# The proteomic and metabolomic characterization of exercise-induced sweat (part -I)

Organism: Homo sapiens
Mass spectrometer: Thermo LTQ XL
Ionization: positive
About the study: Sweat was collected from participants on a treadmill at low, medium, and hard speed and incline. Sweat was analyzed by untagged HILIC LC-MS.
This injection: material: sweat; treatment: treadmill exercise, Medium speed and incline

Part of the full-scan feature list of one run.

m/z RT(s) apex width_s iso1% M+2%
273.167 924 2.0e5 4 - -
186.868 925 1.7e5 1 - -
186.884 929 1.6e5 1 - -
217.104 932 1.7e5 5 - -
195.122 932 1.5e5 7 - -
273.167 934 2.0e5 4 - -
124.087 934 1.6e5 1 - -
186.873 935 1.8e5 2 - -
74.060 936 1.5e5 26 - -
186.860 940 1.4e5 2 - -
186.853 943 1.5e5 2 - -
86.096 943 1.4e5 9 - -
273.168 944 2.1e5 6 - -
273.168 946 1.5e5 1 - -
124.087 951 1.5e5 25 - -
186.862 953 1.6e5 3 - -
186.871 960 1.5e5 2 - -
74.060 960 1.5e5 14 - -
186.875 963 1.5e5 2 - -
273.167 964 1.7e5 3 - -
86.096 970 1.5e5 9 - -
124.087 973 1.7e5 13 - -
186.872 973 1.7e5 1 - -
273.168 977 1.5e5 2 - -
83.060 979 1.5e5 2 - -
74.060 982 1.4e5 7 - -
124.086 984 1.5e5 3 - -
186.877 984 1.5e5 1 - -
74.060 986 1.5e5 7 - -
273.167 989 1.7e5 1 - -
86.096 990 1.4e5 4 - -
273.168 991 1.4e5 2 - -
124.086 995 1.6e5 5 - -
273.166 997 1.4e5 3 - -
186.884 999 1.5e5 4 - -
86.096 1002 1.5e5 6 - -
186.871 1004 1.5e5 3 - -
74.060 1020 1.5e5 18 - -
186.862 1020 1.5e5 1 - -
124.087 1029 1.5e5 5 - -
74.060 1029 1.6e5 14 - -
186.891 1030 1.5e5 3 - -
86.096 1032 1.4e5 4 - -
186.879 1034 1.7e5 1 - -
124.087 1035 1.5e5 1 - -
124.086 1042 1.4e5 18 - -
186.868 1048 1.7e5 1 - -
186.890 1050 1.4e5 2 - -
186.863 1057 1.4e5 2 - -
186.882 1066 1.5e5 2 - -
86.096 1070 1.4e5 2 - -
273.168 1080 2.2e5 1 - -
186.874 1090 1.5e5 2 - -
87.091 1093 1.7e5 2 - -
124.086 1095 1.5e5 7 - -
90.055 1096 1.7e5 19 - -
186.865 1097 1.6e5 3 - -
74.060 1100 1.4e5 15 - -
87.091 1106 1.4e5 7 - -
186.873 1115 1.7e5 2 - -
74.060 1116 1.8e5 8 - -
87.091 1122 1.5e5 4 - -
90.055 1126 1.8e5 25 - -
74.060 1145 1.4e5 11 - -
124.087 1151 1.5e5 5 - -
186.869 1151 1.8e5 2 - -
124.086 1164 1.5e5 2 - -
124.087 1166 1.5e5 1 - -
186.877 1178 1.8e5 2 - -
90.055 1178 1.7e5 46 - -
86.096 1179 1.4e5 2 - -
74.060 1185 1.5e5 12 - -
186.877 1187 1.4e5 1 - -
273.168 1189 1.4e5 2 - -
74.060 1194 1.5e5 9 - -
186.876 1196 1.7e5 2 - -
195.123 1203 1.6e5 4 - -
90.055 1203 1.4e5 5 - -
186.882 1208 1.8e5 2 - -
186.868 1210 1.5e5 2 - -
90.055 1212 1.6e5 7 - -
124.087 1214 1.5e5 5 - -
87.091 1214 1.4e5 4 - -
90.055 1218 1.6e5 14 - -
186.859 1221 1.5e5 4 - -
186.877 1222 1.6e5 2 - -
74.060 1228 1.4e5 14 - -
90.055 1248 1.6e5 15 - -
186.887 1248 1.5e5 1 - -
186.875 1258 1.5e5 1 - -
186.870 1263 1.5e5 1 - -
273.168 1266 1.5e5 2 - -
124.086 1276 1.7e5 10 - -
124.086 1280 1.5e5 6 - -
74.060 1284 1.5e5 25 - -
